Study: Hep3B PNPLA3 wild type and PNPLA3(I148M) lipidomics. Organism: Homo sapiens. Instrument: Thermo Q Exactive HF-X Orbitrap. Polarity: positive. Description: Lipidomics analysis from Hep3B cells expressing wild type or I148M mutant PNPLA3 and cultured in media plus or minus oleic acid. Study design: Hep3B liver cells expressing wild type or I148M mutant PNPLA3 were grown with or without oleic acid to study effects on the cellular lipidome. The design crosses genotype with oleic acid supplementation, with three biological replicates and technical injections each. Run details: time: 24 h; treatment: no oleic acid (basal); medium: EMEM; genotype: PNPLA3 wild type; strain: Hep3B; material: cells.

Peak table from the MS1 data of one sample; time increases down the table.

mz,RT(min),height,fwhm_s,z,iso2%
863.7793,19.94,5.5e6,13,-,-
589.5184,19.94,3.3e6,5,1,-
855.6835,19.94,3.1e6,11,1,-
927.8028,19.94,1.3e6,6,-,-
644.4938,19.94,1.0e6,17,-,-
726.6915,19.94,9.9e5,24,-,-
1669.4351,19.94,9.7e5,7,-,-
865.2808,19.94,7.3e5,5,-,-
1266.1303,19.94,6.0e5,7,-,-
1651.4732,19.96,3.5e6,6,1,72
1663.4735,19.96,3.4e6,8,1,69
943.7142,19.96,3.3e6,6,1,-
815.7823,19.96,2.4e6,5,1,-
1397.0214,19.96,2.3e6,12,1,40
979.8141,19.96,2.3e6,5,-,-
978.8116,19.96,1.9e6,7,-,-
658.5954,19.96,1.5e6,64,-,-
827.7472,19.96,1.2e6,6,-,-
1767.5299,19.96,1.1e6,11,-,-
743.6771,19.96,1.0e6,18,-,-
338.3413,19.96,9.0e5,25,-,-
204.0977,19.96,7.0e5,24,-,-
290.2686,19.96,6.6e5,19,-,-
1625.4590,19.97,5.0e6,4,1,74
561.4872,19.97,4.6e6,10,1,-
1599.4432,19.97,4.4e6,5,1,63
1713.4894,19.97,3.9e6,4,1,88
890.7777,19.97,3.7e6,10,1,21
829.6680,19.97,3.3e6,9,1,-
1739.5092,19.97,2.8e6,4,1,64
1637.4597,19.97,2.6e6,7,1,68
1475.0639,19.97,2.4e6,17,-,-
214.4260,19.97,2.1e6,4,-,-
1778.5250,19.97,1.8e6,7,1,-
815.5047,19.97,1.6e6,5,-,-
1804.5383,19.97,1.3e6,7,-,-
931.0331,19.97,1.3e6,4,-,-
649.5192,19.97,1.0e6,5,-,-
1679.4920,19.97,9.7e5,8,-,-
828.7397,19.97,8.4e5,4,-,-
1694.4426,19.97,7.3e5,11,-,-
659.5134,19.97,6.1e5,17,-,-
864.7622,19.99,4.2e6,7,1,22
1631.4188,19.99,1.3e6,7,-,-
438.3784,19.99,1.2e6,13,-,-
1611.4456,19.99,1.2e6,9,1,66
964.8249,19.99,1.0e6,7,-,-
504.0404,19.99,9.2e5,22,-,-
681.5950,19.99,8.1e5,20,-,-
917.6986,20.00,6.0e6,4,1,-
537.4876,20.00,5.8e6,5,1,-
509.4559,20.00,4.7e6,6,1,-
952.7951,20.00,4.5e6,4,1,-
623.5028,20.00,3.2e6,4,1,-
1687.4752,20.00,3.1e6,4,1,-
699.6029,20.00,3.0e6,148,-,-
1574.4297,20.00,2.3e6,4,-,-
888.9730,20.00,2.2e6,4,-,-
668.6159,20.00,2.1e6,64,1,-
904.6728,20.00,1.8e6,4,-,-
802.0564,20.00,1.5e6,5,-,-
1407.0135,20.00,1.5e6,12,-,-
1726.4940,20.00,1.4e6,6,-,-
1751.5060,20.00,1.4e6,7,1,92
880.7453,20.00,1.3e6,4,-,-
905.6894,20.00,1.2e6,4,-,-
732.5497,20.00,1.2e6,26,-,-
841.8505,20.00,1.2e6,6,-,-
803.0466,20.00,9.3e5,5,-,-
839.7514,20.00,8.9e5,4,-,-
202.1806,20.00,8.3e5,8,-,-
787.6776,20.02,5.0e6,5,1,-
985.8794,20.02,3.0e6,124,-,-
803.6520,20.02,1.5e6,3,-,-
962.8158,20.02,1.4e6,12,-,-
1777.5192,20.02,1.3e6,7,-,-
1448.0390,20.02,1.1e6,10,-,-
601.5187,20.02,1.0e6,5,-,-
1027.8509,20.02,1.0e6,8,-,-
1642.4141,20.02,9.6e5,12,1,-
1765.5178,20.02,7.5e5,7,-,-
761.5856,20.02,5.6e5,8,-,-
313.2731,20.03,5.6e5,7,-,-
936.8004,20.05,4.8e6,9,1,42
708.6082,20.05,6.6e5,6,-,-
825.6937,20.06,4.4e6,4,1,-
881.6983,20.06,1.9e6,7,1,-
891.7406,20.06,1.7e6,9,1,-
680.4800,20.06,9.7e5,20,-,-
548.4747,20.06,8.7e5,5,-,-
246.2423,20.06,7.2e5,8,-,-
739.5730,20.06,7.2e5,6,-,-
760.6721,20.06,6.5e5,9,-,-
227.0700,20.06,6.1e5,6,-,-
916.7939,20.07,1.8e6,13,1,-
587.5021,20.07,1.4e6,6,-,-
841.6680,20.07,1.4e6,4,-,-
419.3150,20.07,1.2e6,26,-,-
352.2453,20.07,8.2e5,11,-,-
725.6073,20.07,6.4e5,8,-,-
1477.0750,20.07,5.3e5,6,-,-
955.7699,20.09,3.2e6,4,1,-
725.6870,20.09,1.6e6,13,-,-
971.7442,20.09,1.2e6,4,1,-
1006.8474,20.09,1.2e6,7,1,-
1742.5247,20.09,1.0e6,6,1,-
639.5814,20.09,9.5e5,9,-,-
1445.0204,20.09,9.0e5,7,-,-
663.6396,20.09,7.4e5,7,-,-
679.6343,20.09,7.0e5,7,-,-
1769.5472,20.09,5.3e5,4,-,-
966.8471,20.10,1.4e6,4,-,-
653.5490,20.10,9.4e5,4,-,-
285.2419,20.10,7.1e5,7,-,-
271.1512,20.10,6.5e5,8,-,-
945.7294,20.12,4.4e6,6,1,-
980.8251,20.12,3.5e6,7,1,31
369.3510,20.12,1.5e6,6,-,-
1831.5639,20.12,1.2e6,6,-,-
1437.0530,20.12,6.9e5,4,-,-
231.1960,20.12,5.1e5,4,-,-
939.8114,20.13,1.6e6,15,-,-
1005.8559,20.13,1.0e6,10,-,-
468.3885,20.13,6.7e5,8,-,-
546.2843,20.13,6.7e5,10,-,-
954.8095,20.15,6.0e6,6,1,-
1779.5402,20.15,3.6e6,4,1,106
940.8308,20.15,2.6e6,4,1,-
625.5181,20.15,2.6e6,6,1,-
1805.5524,20.15,2.4e6,4,1,102
894.7012,20.15,2.0e6,4,-,-
890.9577,20.15,1.9e6,4,-,-
1833.5740,20.15,1.3e6,4,-,-
1785.4943,20.15,1.2e6,4,-,-
891.9467,20.15,1.1e6,4,-,-
651.5338,20.15,8.3e5,5,-,-
224.6979,20.15,6.4e5,4,-,-
895.7137,20.16,3.1e6,4,-,-
599.5026,20.16,2.9e6,4,1,-
1753.5212,20.16,2.3e6,4,1,-
1026.8475,20.16,1.7e6,4,-,-
704.6296,20.16,1.4e6,21,-,-
1760.4877,20.16,1.0e6,4,-,-
1755.5353,20.18,5.9e6,4,1,84
930.8105,20.18,3.9e6,4,1,-
1691.5057,20.18,2.4e6,3,-,-
1735.4774,20.18,1.6e6,4,-,-
904.7952,20.19,6.5e6,7,-,-
870.7018,20.19,2.6e6,6,-,-
891.8189,20.19,2.5e6,3,-,-
1666.4930,20.21,3.0e6,4,-,-
890.8118,20.21,2.6e6,7,-,-
1677.4895,20.21,2.5e6,4,1,-
569.5399,20.21,2.4e6,3,-,-
212.4394,20.21,1.7e6,5,-,-
218.6976,20.21,1.0e6,4,-,-
842.5728,20.22,2.1e6,7,-,-
1640.4722,20.22,1.9e6,4,-,-
831.7591,20.22,1.7e6,5,-,-
1658.4435,20.24,4.9e6,10,1,-
856.0504,20.24,4.0e6,9,-,-
841.5799,20.24,3.8e6,7,-,-
879.7852,20.24,3.4e6,13,-,-
857.0644,20.24,2.7e6,6,-,-
212.1883,20.24,2.4e6,12,-,-
831.7385,20.24,2.3e6,9,-,-
212.1939,20.24,2.2e6,11,-,-
815.8925,20.25,4.9e6,7,-,-
205.6846,20.25,2.4e6,9,-,-
205.9356,20.25,2.0e6,7,-,-
205.6900,20.26,2.3e6,9,-,-
302.7915,20.26,2.0e6,12,-,-
1632.4269,20.28,5.1e6,6,1,-
1606.4159,20.28,4.4e6,4,1,-
843.6838,20.28,3.6e6,12,-,-
803.3576,20.28,3.0e6,4,-,-
910.7842,20.28,2.8e6,4,-,-
1581.4015,20.28,2.5e6,4,-,-
853.7681,20.28,1.7e6,6,-,-
214.4216,20.31,5.1e6,15,-,-
1660.4529,20.31,2.5e6,5,-,-
882.3982,20.31,1.7e6,11,-,-
218.6976,20.31,1.1e6,8,-,-
878.7860,20.32,6.4e6,8,-,-
875.6885,20.32,2.7e6,5,-,-
844.6879,20.32,2.0e6,12,-,-
218.6924,20.32,1.4e6,8,-,-
930.8087,20.34,5.2e6,11,1,-
964.8309,20.34,4.0e6,5,1,-
1756.5410,20.34,2.2e6,4,-,-
1710.4787,20.34,2.0e6,7,1,-
1684.4604,20.35,3.7e6,10,1,-
849.6770,20.35,3.6e6,5,-,-
628.4987,20.35,1.4e6,16,-,-
438.3785,20.35,1.1e6,20,-,-
665.6541,20.37,4.1e6,28,-,-
1641.4933,20.37,2.3e6,5,1,75
967.8812,20.37,2.0e6,22,-,-
683.6564,20.37,1.9e6,21,-,-
842.5805,20.37,1.7e6,4,-,-
